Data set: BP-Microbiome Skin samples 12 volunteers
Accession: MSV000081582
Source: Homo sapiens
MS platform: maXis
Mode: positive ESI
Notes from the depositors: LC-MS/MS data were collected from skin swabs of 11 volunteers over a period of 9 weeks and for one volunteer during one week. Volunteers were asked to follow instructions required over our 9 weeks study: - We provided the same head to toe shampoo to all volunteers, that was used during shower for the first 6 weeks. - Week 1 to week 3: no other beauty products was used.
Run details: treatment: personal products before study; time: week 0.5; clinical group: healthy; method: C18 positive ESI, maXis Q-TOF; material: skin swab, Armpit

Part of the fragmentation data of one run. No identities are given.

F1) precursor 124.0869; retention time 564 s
124.088 100
124.033 20
123.965 22
123.092 34

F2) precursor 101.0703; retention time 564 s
101.073 100

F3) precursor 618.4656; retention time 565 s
615.579 55
559.525 50
551.732 45
299.744 61
269.722 45
245.941 44
226.946 45
218.921 46
190.901 51
184.890 67
175.130 70
174.162 44
164.048 52
117.091 100
115.108 58
101.100 43
99.076 52
80.947 63

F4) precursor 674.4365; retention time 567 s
672.577 39
672.482 38
641.918 38
641.442 42
640.945 100
640.444 75
607.518 36
586.328 35
445.205 36
440.690 35
429.276 35
332.850 42
308.110 37
258.014 47
201.070 33
168.044 34
147.007 34
113.130 41

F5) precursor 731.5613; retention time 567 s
731.560 100
728.985 21
680.104 25
564.847 21
466.382 22
462.770 28
458.763 21
422.683 21
347.790 21
336.079 22
311.292 32
286.845 24
284.259 22
283.264 21
133.091 21
118.095 20
102.014 28
80.949 26

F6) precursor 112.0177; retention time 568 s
109.019 100
107.011 73
101.010 74
98.006 48
88.004 85

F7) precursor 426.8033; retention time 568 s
425.285 85
388.786 48
385.254 42
384.042 34
379.881 48
355.803 40
347.797 32
341.204 35
320.882 44
310.845 30
308.145 55
252.901 45
242.853 51
239.788 39
187.922 48
184.890 38
157.016 45
90.975 100

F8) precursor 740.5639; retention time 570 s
740.561 100
737.447 27
674.599 28
583.395 25
435.303 25
342.774 30
262.252 33
258.979 27
253.714 32
226.950 39
216.925 43
209.923 31
207.929 26
186.119 34
184.893 24
175.040 33
173.135 30
154.085 30

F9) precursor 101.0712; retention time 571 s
101.070 100

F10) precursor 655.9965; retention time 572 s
590.652 31
538.426 48
429.284 47
301.219 31
298.743 31
269.715 31
243.180 43
226.952 47
214.153 53
206.141 32
194.159 34
174.179 37
174.161 44
173.151 75
173.130 41
115.111 100
115.079 32
81.031 34

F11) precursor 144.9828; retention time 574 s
144.981 100
131.965 11
122.163 5
121.964 44
104.131 6
103.963 15
86.093 8

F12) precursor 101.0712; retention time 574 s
101.088 38
101.070 100

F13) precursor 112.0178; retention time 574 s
109.519 100
109.019 39
108.518 74
102.100 34
99.511 80
95.258 4

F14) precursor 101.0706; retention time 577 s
101.071 100

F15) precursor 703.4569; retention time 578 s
701.533 33
670.494 35
669.966 42
669.461 100
612.653 20
540.538 40
537.702 34
523.534 32
522.530 82
422.282 29
352.805 21
342.769 22
285.856 21
285.301 26
283.280 22
266.287 35
261.711 22
115.111 24

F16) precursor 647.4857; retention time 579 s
644.521 65
520.146 37
519.471 38
446.808 41
430.322 51
400.733 36
349.264 71
309.224 49
262.825 35
251.196 40
233.171 38
233.024 36
216.957 38
192.911 49
184.914 36
175.135 43
117.090 36
115.111 100

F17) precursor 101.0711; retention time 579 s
101.070 100
100.946 62

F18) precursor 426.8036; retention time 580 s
425.228 36
425.080 33
409.342 43
375.222 36
315.990 37
258.890 34
253.182 70
245.838 31
242.892 42
216.925 44
210.944 27
206.910 43
192.897 31
190.012 41
159.117 45
132.987 45
115.109 31
90.974 100

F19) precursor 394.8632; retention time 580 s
358.311 41
347.296 40
338.228 83
324.696 38
323.293 46
322.252 51
302.825 45
263.093 54
256.967 47
256.120 78
244.838 51
226.945 70
206.875 72
195.121 48
184.887 49
158.964 38
132.992 71
90.974 100

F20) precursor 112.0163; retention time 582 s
109.514 100
100.512 35
99.514 26
99.006 21

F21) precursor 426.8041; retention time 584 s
425.304 28
425.225 37
404.755 46
380.812 28
252.908 46
232.897 45
208.908 34
190.921 36
190.899 35
190.015 29
187.070 36
186.891 28
185.884 42
184.888 100
155.071 50
148.009 45
132.986 35
90.976 54

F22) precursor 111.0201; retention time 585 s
106.012 100

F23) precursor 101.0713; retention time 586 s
101.506 8
101.070 100
100.436 43

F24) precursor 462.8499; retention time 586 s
460.411 30
447.388 25
438.893 33
413.747 33
326.874 23
301.889 30
296.865 36
295.092 34
265.193 33
251.055 35
226.954 99
200.954 31
180.922 27
177.018 31
158.963 100
120.981 39
90.978 38
80.949 42

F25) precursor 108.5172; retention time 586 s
108.081 100

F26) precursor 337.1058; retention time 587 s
337.106 100
335.255 24
319.253 25
319.189 17
307.256 25
302.815 23
296.151 11
232.912 7
226.958 24
222.933 18
190.898 18
184.887 20
184.064 18
175.097 24
170.148 26
168.036 25
165.093 22
152.095 23

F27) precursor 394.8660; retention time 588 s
393.306 22
351.835 24
350.784 23
300.833 30
252.171 23
246.237 26
226.952 100
217.080 32
216.931 21
185.114 35
158.963 62
145.104 44
132.990 23
108.996 31
90.977 40
80.949 33

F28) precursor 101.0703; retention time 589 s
101.072 100
100.085 43

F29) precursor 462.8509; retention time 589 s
352.816 41
344.088 36
326.882 31
293.131 34
268.939 33
228.885 46
226.950 100
191.069 29
184.887 36
183.207 33
181.197 36
159.961 31
158.964 65
128.149 36
127.152 47
90.976 64
85.107 38
80.945 39

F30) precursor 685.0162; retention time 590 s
381.878 22
372.266 23
371.238 29
327.770 23
301.221 24
298.741 23
289.231 25
272.208 34
249.205 29
243.181 56
214.152 70
175.132 65
173.154 100
159.139 22
117.091 53
116.113 34
115.111 75
101.095 29

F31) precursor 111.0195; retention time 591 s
111.019 56
109.020 100
107.015 34
106.012 60
98.005 68
89.000 60

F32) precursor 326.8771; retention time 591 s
325.212 41
280.963 25
279.909 35
261.888 36
237.139 26
236.065 4
233.901 23
219.877 23
216.952 25
210.915 25
190.906 54
185.891 43
158.989 27
158.967 85
155.140 28
135.001 25
120.981 23
90.976 100

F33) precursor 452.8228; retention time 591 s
450.222 32
388.852 48
364.802 28
337.961 29
337.855 28
327.878 26
317.890 38
285.812 28
264.837 34
251.890 49
249.941 34
226.954 100
216.926 51
184.890 30
158.967 53
150.013 44
140.069 37
80.950 35

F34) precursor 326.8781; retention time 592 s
288.862 18
282.816 22
280.913 26
280.844 16
263.897 27
262.897 26
261.893 20
258.883 12
236.897 25
235.901 20
220.872 22
217.884 24
188.989 21
176.973 13
175.951 17
158.964 100
120.988 16
90.977 23

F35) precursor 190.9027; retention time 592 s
190.904 56
174.120 35
147.012 100
122.960 47
104.005 55
82.946 49

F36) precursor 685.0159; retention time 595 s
365.287 19
301.221 20
291.211 34
289.241 21
272.197 29
249.207 19
243.176 77
233.172 21
231.198 34
216.921 18
214.157 26
185.134 40
173.154 100
117.091 39
116.113 28
115.112 68
101.095 22
81.032 37

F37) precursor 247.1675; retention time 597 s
247.171 100
242.913 12
228.131 20
225.947 28
217.924 30
207.147 20
190.992 42
177.028 31
165.111 12
125.096 25
124.087 56

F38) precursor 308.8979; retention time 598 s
296.913 45
287.910 47
286.927 51
286.878 48
285.893 50
283.913 49
265.931 49
263.915 43
260.887 45
258.866 100
243.881 47
226.918 43
224.919 48
222.867 44
214.912 45
206.910 48
176.903 80
171.973 47

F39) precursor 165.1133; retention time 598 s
165.117 98
162.004 40
153.001 100
149.950 49
149.092 40
148.983 42
148.958 42
144.000 48
141.967 43
134.941 43
133.971 43
132.958 49
125.985 42
121.972 40
116.955 52
107.060 44
87.942 43
84.957 81

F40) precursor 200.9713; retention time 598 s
200.972 91
196.969 37
183.961 33
179.980 100
177.960 31
176.969 32
160.987 56
156.993 42
141.958 37
138.971 40
133.987 31
132.968 62
130.948 31
126.986 35
117.978 35
116.996 40
116.970 35
114.988 30

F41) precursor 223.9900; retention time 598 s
214.903 36
204.992 37
202.998 60
202.968 36
200.973 85
187.012 32
186.936 35
184.986 54
179.981 100
161.970 91
155.976 32
143.958 37
141.958 33
140.997 39
133.977 31
116.973 34
115.963 32
85.942 34

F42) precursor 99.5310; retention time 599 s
98.008 28
97.028 41
97.010 100
96.009 14
91.022 16
91.005 13
89.999 14
88.999 21
88.023 81
88.004 26
87.922 14
87.001 13
83.939 20
80.019 16
79.016 18
78.000 15

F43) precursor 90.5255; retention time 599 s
89.023 12
88.022 100
88.002 12
86.999 11
84.977 5
80.035 11
79.018 61
78.998 10
76.934 10
74.973 8

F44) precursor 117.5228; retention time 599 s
115.966 73
114.955 51
113.962 64
111.027 20
100.023 100
74.935 40

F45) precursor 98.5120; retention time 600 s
97.009 24
96.009 67
95.016 9
90.018 10
88.022 66
88.003 10
87.003 100
86.864 10
80.988 8
79.017 27
77.999 10
74.935 8

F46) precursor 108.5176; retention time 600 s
107.015 17
106.016 17
105.013 29
104.017 15
101.014 20
100.014 21
99.016 26
98.014 67
97.955 16
97.030 15
96.009 91
95.012 16
90.949 39
87.023 15
87.004 100
86.004 36
77.996 15
77.000 17

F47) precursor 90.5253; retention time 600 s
88.024 100
88.000 15
87.029 2
87.002 14
79.016 31

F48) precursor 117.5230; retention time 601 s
114.952 49
113.956 34
107.021 47
106.030 31
100.028 37
99.949 100
94.013 62
92.948 37
